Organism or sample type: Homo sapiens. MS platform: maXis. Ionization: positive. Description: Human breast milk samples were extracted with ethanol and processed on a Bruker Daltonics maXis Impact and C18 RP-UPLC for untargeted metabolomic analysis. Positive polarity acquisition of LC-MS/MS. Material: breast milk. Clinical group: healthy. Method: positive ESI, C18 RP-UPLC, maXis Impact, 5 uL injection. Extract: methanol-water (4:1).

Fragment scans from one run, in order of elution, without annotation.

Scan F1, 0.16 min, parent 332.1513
above 30% of base peak | 105.0365	149.0606
5-30% | 106.0399	150.0663

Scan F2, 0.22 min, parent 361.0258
above 30% of base peak | 152.0228	155.0266	158.9958	170.0351	182.0334	191.0403	219.0150	261.0303	279.0353
5-30% | 85.0286	127.0391	167.0274	170.9996	237.0276

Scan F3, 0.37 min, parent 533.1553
above 30% of base peak | 191.0387	272.0642	353.0908	362.0958
5-30% | 182.0333	200.0427	261.0302	263.0601	279.0393	281.0697	321.0483	344.0883	363.0987
below 5% | 332.0869

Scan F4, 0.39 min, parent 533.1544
above 30% of base peak | 191.0378	272.0657	353.0914	362.0963
5-30% | 182.0325	200.0439	261.0287	263.0591	279.0379	281.0693	321.0485	344.0853	363.0982
below 5% | 242.0553

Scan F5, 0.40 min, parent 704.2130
above 30% of base peak | 365.1046
5-30% | 163.0601	362.0963	366.1082
below 5% | 325.1121	353.0909

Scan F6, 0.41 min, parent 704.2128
above 30% of base peak | 365.1050
5-30% | 163.0601	362.0963	366.1084
below 5% | 145.0494	325.1123	353.0901

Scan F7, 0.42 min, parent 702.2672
above 30% of base peak | 163.0602	362.0969
5-30% | 145.0498	272.0649	281.0696	325.1133	343.1245	353.0909	363.1012	365.1058
below 5% | 127.0410

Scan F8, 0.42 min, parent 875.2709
above 30% of base peak | 362.0963
5-30% | 363.0977	533.1533	533.6553

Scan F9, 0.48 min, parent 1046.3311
above 30% of base peak | 362.0961	533.1546
5-30% | 363.0973	365.1046	533.6563	534.1605
below 5% | 163.0589	325.1133

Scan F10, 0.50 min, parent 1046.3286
above 30% of base peak | 362.0960	533.1545
5-30% | 325.1115	363.0980	365.1046	533.6572	534.1550
below 5% | 163.0602

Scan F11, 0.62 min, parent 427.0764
above 30% of base peak | 261.0271	279.0386
5-30% | 158.9961	170.9943	177.0059	189.0081	201.0046	203.0220	219.0168	231.0177	237.0263	280.0404	297.0572	321.0505

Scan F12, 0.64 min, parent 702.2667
above 30% of base peak | 163.0600	362.0962
5-30% | 145.0489	272.0616	325.1093	343.1244	344.0847	353.0916	363.0970	365.1056
below 5% | 127.0393	263.0595	281.0688

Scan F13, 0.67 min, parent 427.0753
above 30% of base peak | 261.0273	279.0386
5-30% | 170.9977	185.0112	189.0088	201.0076	202.0078	203.0218	207.0152	219.0177	237.0267	280.0422	297.0518	321.0501

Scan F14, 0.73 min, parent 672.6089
above 30% of base peak | 272.0660	353.0906	362.0966
5-30% | 182.0306	191.0377	200.0447	251.0551	263.0744	279.0422	281.0685	321.0514	334.0220	365.1022	622.0407

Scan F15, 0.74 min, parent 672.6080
above 30% of base peak | 191.0376	272.0647	281.0689	353.0916	362.0952
5-30% | 193.0388	200.0424	261.0292	279.0356	321.0474	323.0838	344.0918	365.0958	622.0248

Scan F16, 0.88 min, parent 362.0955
above 30% of base peak | 105.0337	163.0748	347.0911
5-30% | 91.0590	97.0315	114.0927	159.0349	170.9970	205.0013	207.0203	247.0596	262.2786	272.0653	293.9041

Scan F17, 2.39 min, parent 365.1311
above 30% of base peak | 90.0662	147.0646	173.0519	198.0291	216.0933	247.0836	264.9890	273.2710	275.1562	293.1619	336.2040	337.2127

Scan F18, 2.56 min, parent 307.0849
above 30% of base peak | 120.0463	123.0799	124.0866	184.0060	204.0423	213.1129	241.1078	307.0849
5-30% | 93.0365	95.0640	108.0433	136.0402	186.0335	242.1105

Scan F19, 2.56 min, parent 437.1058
above 30% of base peak | 204.0448	279.0883	335.0494	353.0609	371.0702
5-30% | 108.0428	124.0900	156.0115	186.0314	213.1114	281.0979	317.0446	337.0458	372.0625

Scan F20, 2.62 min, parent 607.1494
above 30% of base peak | 301.0725
5-30% | 279.0918	298.0624	302.0783	303.0704	323.0615	329.0875	344.0544	356.0471	409.0857	416.0230	539.1154	571.2624
below 5% | 529.1459

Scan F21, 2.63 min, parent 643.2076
above 30% of base peak | 365.1079	365.1344
5-30% | 279.0940	301.0750	337.1046	366.1420	367.1461	582.0149	602.0187
below 5% | 261.0327	331.0796

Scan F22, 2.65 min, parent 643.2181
above 30% of base peak | 365.1071	365.1344
5-30% | 156.0157	279.0920	301.0718	337.1007	344.0554	366.1123	366.1380	602.0292	622.0253
below 5% | 371.0725

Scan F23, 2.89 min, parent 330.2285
above 30% of base peak | 105.0335	149.0598
5-30% | 95.0901	112.9929	116.1061	150.0651	153.1022	159.9442	167.0248	173.0118	259.1248	295.1900	303.1846
below 5% | 247.1303

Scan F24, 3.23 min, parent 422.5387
above 30% of base peak | 131.0038	149.0100	167.0223	180.9890
5-30% | 156.9963	180.0133	186.9949	245.1187	299.9802	320.1259	338.9796	343.8373	357.2352	404.8494

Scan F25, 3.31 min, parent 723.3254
above 30% of base peak | 175.1156	183.1535	211.1440	286.1023	340.1789	382.2533	576.9191	588.0089	588.3456	622.0262	649.3768	677.7094	693.0504
5-30% | 337.2022

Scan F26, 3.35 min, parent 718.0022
above 30% of base peak | 110.0734	116.0714	153.1014	183.1480	201.1043	211.1431	240.1325	313.1492	370.1710	371.2278	468.2804	581.3610	650.3860	668.3967

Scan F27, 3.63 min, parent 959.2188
above 30% of base peak | 286.1758
5-30% | 183.1492	211.1440	287.1787	858.3972	858.9010
below 5% | 385.2448

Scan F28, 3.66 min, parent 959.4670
above 30% of base peak | 286.1746
5-30% | 140.0737	183.1514	184.1505	211.1420	212.1435	287.1891	334.1455	622.0200	729.3369	747.7261	770.3568	794.3810	858.8981

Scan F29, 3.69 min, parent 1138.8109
above 30% of base peak | 286.1753
5-30% | 183.1496	211.1429	212.1487	212.1767	287.1774	524.9752	709.0660	748.2554	1009.9689	1036.2317	1038.4921	1068.0146	1138.8127

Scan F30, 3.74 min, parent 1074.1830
above 30% of base peak | 183.1478	286.1753
5-30% | 173.0757	189.1199	211.1468	212.1481	287.1808	288.1835	338.1061	783.7047	902.0727	902.3794	940.1037	979.4674

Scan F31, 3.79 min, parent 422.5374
above 30% of base peak | 100.9926	131.0039	149.0088	149.0330	167.0262	180.9896	204.9728	241.0241	243.2042	327.1245	335.1875	365.1246	380.0792	393.9695

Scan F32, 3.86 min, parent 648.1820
above 30% of base peak | 333.0614	337.1038
5-30% | 334.0650	335.0587	338.1080

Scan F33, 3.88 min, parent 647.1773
above 30% of base peak | 333.0618	337.1052
5-30% | 149.0600	334.0671	335.0567	338.1103	644.0078	645.0267
below 5% | 337.2010

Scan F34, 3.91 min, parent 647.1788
above 30% of base peak | 333.0621	337.1031
5-30% | 319.0386	334.0667	335.0560	338.1055	339.1092	449.2242	524.4948	644.0174
below 5% | 385.0473	397.0307	419.9319	524.9770

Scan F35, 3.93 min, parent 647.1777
above 30% of base peak | 333.0648	337.1072
5-30% | 284.8849	334.0699	335.0598	338.1080	350.9393	356.3013	401.8506	427.9172	469.9011	602.0327	644.0151	645.0266

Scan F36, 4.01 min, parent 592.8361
above 30% of base peak | 120.0822	129.1016	181.0983	198.1251	214.1347	217.1342	226.1169	244.1643	296.1749	339.2039	444.2317	507.2178	582.3542
5-30% | 197.1030

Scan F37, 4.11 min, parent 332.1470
above 30% of base peak | 105.0348	149.0592
5-30% | 106.0406	149.0100	197.0271	313.2077
below 5% | 148.0060	150.0649	196.0271	212.9785	275.0630

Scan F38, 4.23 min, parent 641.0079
above 30% of base peak | 136.0743	152.0144	195.0157	234.0509	247.0793	332.7828	337.1119	471.9212	482.0743	482.2562	563.8190	602.0176	622.0370	639.3784

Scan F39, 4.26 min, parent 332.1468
above 30% of base peak | 105.0339	149.0609
5-30% | 212.9583	215.0262	247.0858	295.1931	313.2016

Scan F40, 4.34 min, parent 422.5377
above 30% of base peak | 81.9535	131.0032	152.9957	167.0234	206.9841	248.9289	267.9574	268.0146	273.1355	323.9499	337.2097	373.9603	375.0361	393.9752

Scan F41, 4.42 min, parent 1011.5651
above 30% of base peak | 169.0975	205.0939	226.1176	268.1649	318.1811	367.2325	410.2439	453.2463	566.3306	770.4194	776.4646	883.4991	924.9977
5-30% | 884.5106

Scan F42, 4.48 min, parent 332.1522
above 30% of base peak | 105.0335	149.0604
5-30% | 148.0983	150.0629	151.0614	153.0341	193.0539	214.0003	228.9759	229.0766	247.0855
below 5% | 226.9848	229.9811	258.9785

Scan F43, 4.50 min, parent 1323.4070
above 30% of base peak | 325.1822	1323.4113
5-30% | 169.1309	197.1286	396.2256	424.2543	495.2956	509.3105	580.3897	608.3748	721.4651	862.4530	862.4952	863.4854

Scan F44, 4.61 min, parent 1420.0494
above 30% of base peak | 183.1492	211.1439	213.1574	310.2119	354.1776	423.2925	453.2444	552.3139	1415.0630	1420.0450
5-30% | 185.1638	311.2108	1362.0219	1415.3011

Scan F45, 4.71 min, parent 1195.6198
above 30% of base peak | 169.0969	183.1494	211.1445	226.1174	268.1681	340.1678	367.2313	410.2400	437.2175	453.2412	480.3144	566.3270	578.2960	1136.1041

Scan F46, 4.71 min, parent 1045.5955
above 30% of base peak | 136.0760	183.1497	197.1272	217.1335	226.1180	261.1213	268.1654	354.1763	367.2338	410.2352	453.2447	473.2390	578.3194
5-30% | 169.1338

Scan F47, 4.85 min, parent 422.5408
above 30% of base peak | 100.9950	112.9873	131.0013	150.9355	167.0193	180.9978	199.9847	226.1204	233.0767	247.9270	250.0733	292.9298	331.9463	395.9678

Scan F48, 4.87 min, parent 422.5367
above 30% of base peak | 167.0236
5-30% | 105.0301	112.9918	131.0023	175.0751	177.9676	181.9928	194.0309	237.1264	242.0677	267.9397	337.1992	367.0166	393.9720

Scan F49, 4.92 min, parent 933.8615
above 30% of base peak | 211.1421	226.1183
5-30% | 86.0970	129.1017	183.1467	227.1096	233.1241	245.1273	318.1465	323.1731	340.1541	344.2048	436.2563	729.4183

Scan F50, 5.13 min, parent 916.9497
above 30% of base peak | 183.1484	211.1440	226.1182	323.1721	354.1758
5-30% | 169.1341	198.1227	327.1649	339.2003	436.2537	453.2449	624.3708	640.3734	697.3652

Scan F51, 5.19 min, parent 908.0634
above 30% of base peak | 183.1484	198.1233	211.1428	226.1193
5-30% | 169.1325	197.1294	217.1330	226.1555	227.1138	245.1279	323.1759	339.2012	354.1746	453.2401

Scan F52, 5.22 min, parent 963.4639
above 30% of base peak | 211.1424	226.1179	354.1767
5-30% | 115.0861	169.1345	183.1481	198.1234	227.1230	228.1340	233.1271	318.1424	323.1692	340.1610	453.2444

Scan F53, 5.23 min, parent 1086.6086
above 30% of base peak | 183.1495	211.1438	226.1179	268.1277	286.1394	323.1695	381.2111	399.2219	436.2549
5-30% | 354.1763	371.2280	511.2832	598.3030	624.3723

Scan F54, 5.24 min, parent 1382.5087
above 30% of base peak | 211.1413	226.1162	244.1631	410.2378	460.2184	465.2136	566.3298	578.3045	584.2980	736.3624	1168.6149	1363.7233	1364.7346	1365.7379

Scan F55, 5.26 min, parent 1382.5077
above 30% of base peak | 211.1438	226.1185	268.1651	367.2329	410.2357	453.2425	566.3253	578.2991	584.3040	736.3655	1284.7026	1363.7211	1364.7290	1365.7242

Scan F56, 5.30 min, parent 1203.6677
above 30% of base peak | 136.0758	183.1520	198.1254	211.1430	226.1176	323.1672	354.1760	410.2393	624.3761
5-30% | 169.1324	249.1531	268.1677	282.1820	511.2865

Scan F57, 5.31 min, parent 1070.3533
above 30% of base peak | 183.1492	211.1444	226.1180
5-30% | 198.1237	323.1718	354.1779	436.2524	453.2426	511.2836	572.3290	598.2980	624.3672	640.3763	697.3783

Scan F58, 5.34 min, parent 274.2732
above 30% of base peak | 274.2724
5-30% | 88.0790	102.0951	106.0859	256.2633
below 5% | 149.0060	152.0162	181.0438	188.9646	197.1263	217.0813	230.2390	237.0986	257.2686

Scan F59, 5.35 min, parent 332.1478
above 30% of base peak | 105.0346	149.0594
5-30% | 77.0403	91.0561	150.0627	187.9491	209.1128	229.0700	247.0872	251.0631	259.0310	313.2068
below 5% | 135.1189	142.1273

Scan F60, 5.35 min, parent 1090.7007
above 30% of base peak | 183.1468	211.1427	226.1191	340.1577	453.2375	511.2820
5-30% | 198.1229	268.1329	286.1367	323.1720	436.2519	438.2604	624.3746	697.3663
